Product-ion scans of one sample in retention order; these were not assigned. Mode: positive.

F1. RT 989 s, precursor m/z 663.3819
ms2 = [
    (663.3875, 91),
    (647.3903, 9),
    (627.3612, 6),
    (333.1961, 15),
    (331.1908, 31),
    (316.2013, 20),
    (315.1985, 100),
    (314.1812, 9),
    (313.2649, 7),
    (313.1762, 31),
    (311.2275, 7),
    (286.1782, 6),
    (285.9321, 7),
    (285.1769, 11),
    (269.1859, 10),
    (257.1223, 9),
    (229.1076, 8),
    (203.0815, 8)
]

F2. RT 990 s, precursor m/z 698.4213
ms2 = [
    (665.4019, 12),
    (664.3907, 44),
    (663.5425, 12),
    (663.3819, 100),
    (646.3690, 6),
    (645.3708, 6),
    (349.2020, 13),
    (333.2015, 14),
    (332.1965, 14),
    (331.1913, 71),
    (316.2120, 8),
    (315.1946, 69),
    (314.1792, 8),
    (313.1817, 22),
    (285.1896, 8),
    (257.1149, 14),
    (217.0870, 9),
    (165.1109, 7)
]

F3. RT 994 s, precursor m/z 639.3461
ms2 = [
    (334.2021, 10),
    (333.2079, 49),
    (316.2037, 11),
    (315.1961, 100),
    (298.1999, 15),
    (297.1836, 43),
    (289.1454, 8),
    (288.2065, 20),
    (287.1990, 77),
    (269.1968, 17),
    (241.1897, 18),
    (241.1249, 8),
    (231.1365, 12),
    (205.1233, 10),
    (175.0768, 12),
    (163.0779, 10),
    (149.0641, 10),
    (109.1042, 9)
]

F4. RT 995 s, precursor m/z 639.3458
ms2 = [
    (334.2045, 15),
    (333.2061, 49),
    (316.2005, 12),
    (315.1939, 100),
    (298.2010, 10),
    (297.1839, 71),
    (288.2057, 17),
    (287.1989, 71),
    (269.1904, 13),
    (263.1251, 8),
    (259.1317, 11),
    (247.1324, 9),
    (241.1894, 19),
    (241.1194, 15),
    (231.1365, 11),
    (205.1166, 9),
    (175.0730, 13),
    (97.1010, 8)
]

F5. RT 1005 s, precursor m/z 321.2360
ms2 = [
    (201.1637, 67),
    (161.1309, 50),
    (159.1153, 36),
    (147.1157, 41),
    (145.1009, 54),
    (137.0960, 31),
    (135.1174, 62),
    (133.1010, 47),
    (123.1142, 45),
    (121.1009, 57),
    (119.0862, 35),
    (109.1007, 74),
    (107.0856, 91),
    (105.0699, 59),
    (95.0862, 93),
    (93.0700, 79),
    (83.0495, 56),
    (81.0696, 100)
]

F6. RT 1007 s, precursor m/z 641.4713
ms2 = [
    (322.2450, 8),
    (321.2408, 35),
    (304.2340, 22),
    (303.2311, 100),
    (286.2236, 7),
    (285.2202, 25),
    (267.2109, 9),
    (201.1636, 9),
    (123.1178, 4)
]

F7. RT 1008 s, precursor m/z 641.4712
ms2 = [
    (322.2419, 8),
    (321.2433, 46),
    (305.2416, 3),
    (304.2333, 26),
    (303.2328, 100),
    (286.2214, 6),
    (285.2224, 32),
    (267.2123, 9),
    (257.2212, 6),
    (203.1501, 4),
    (201.1641, 9),
    (179.1472, 5),
    (175.1448, 3),
    (149.0984, 3),
    (135.1161, 3),
    (131.0853, 3),
    (109.1025, 4)
]

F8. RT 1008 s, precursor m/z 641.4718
ms2 = [
    (322.2444, 11),
    (321.2424, 32),
    (305.2511, 3),
    (304.2386, 24),
    (303.2321, 100),
    (286.2210, 8),
    (285.2185, 36),
    (267.2106, 9),
    (257.2235, 5),
    (219.1753, 4),
    (201.1647, 10),
    (179.1551, 3),
    (161.1331, 4),
    (149.1360, 3),
    (109.0996, 4)
]

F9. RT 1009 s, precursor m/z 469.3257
ms2 = [
    (425.3363, 8),
    (424.3288, 33),
    (423.3259, 100),
    (406.3228, 10),
    (405.3127, 14),
    (352.2684, 8),
    (351.2647, 34),
    (284.2047, 8),
    (283.2059, 19),
    (271.2082, 8),
    (231.1707, 8),
    (183.1126, 8),
    (157.0982, 8),
    (149.1335, 10),
    (145.0976, 8),
    (107.0865, 9),
    (99.0790, 15),
    (95.0842, 8)
]

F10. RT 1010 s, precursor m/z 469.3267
ms2 = [
    (469.3252, 16),
    (424.3274, 32),
    (423.3278, 100),
    (405.3314, 16),
    (352.2669, 10),
    (351.2628, 27),
    (283.2515, 11),
    (283.2010, 23),
    (259.2119, 11),
    (243.1708, 12),
    (201.1656, 12),
    (199.1473, 9),
    (187.1536, 13),
    (183.1094, 11),
    (177.1608, 10),
    (159.1184, 11),
    (109.0999, 12),
    (107.0861, 12)
]

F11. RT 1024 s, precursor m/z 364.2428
ms2 = [
    (347.2177, 7),
    (331.2155, 6),
    (330.2130, 29),
    (329.2117, 100),
    (298.1945, 8),
    (218.0926, 8),
    (217.0912, 13),
    (187.0857, 5),
    (181.0985, 6),
    (163.0726, 15),
    (161.0630, 11),
    (159.1159, 7),
    (149.0632, 6),
    (117.0710, 11),
    (111.1357, 7),
    (105.0696, 5),
    (81.0710, 6),
    (69.0695, 7)
]

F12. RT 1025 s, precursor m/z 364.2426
ms2 = [
    (348.2257, 5),
    (347.2260, 16),
    (331.2156, 4),
    (330.2125, 19),
    (329.2095, 100),
    (297.1865, 14),
    (269.1790, 4),
    (241.1110, 4),
    (217.0839, 11),
    (201.0816, 4),
    (187.0758, 4),
    (183.1366, 3),
    (175.0840, 4),
    (161.0614, 7),
    (149.0632, 6),
    (131.0906, 4),
    (117.0668, 6),
    (97.0988, 3)
]

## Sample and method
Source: Eremophila platycalyx
MS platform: micrOTOF-Q II
Sample: material: leaf extract; setting: eremean; phylogenetic clade: h11
Study: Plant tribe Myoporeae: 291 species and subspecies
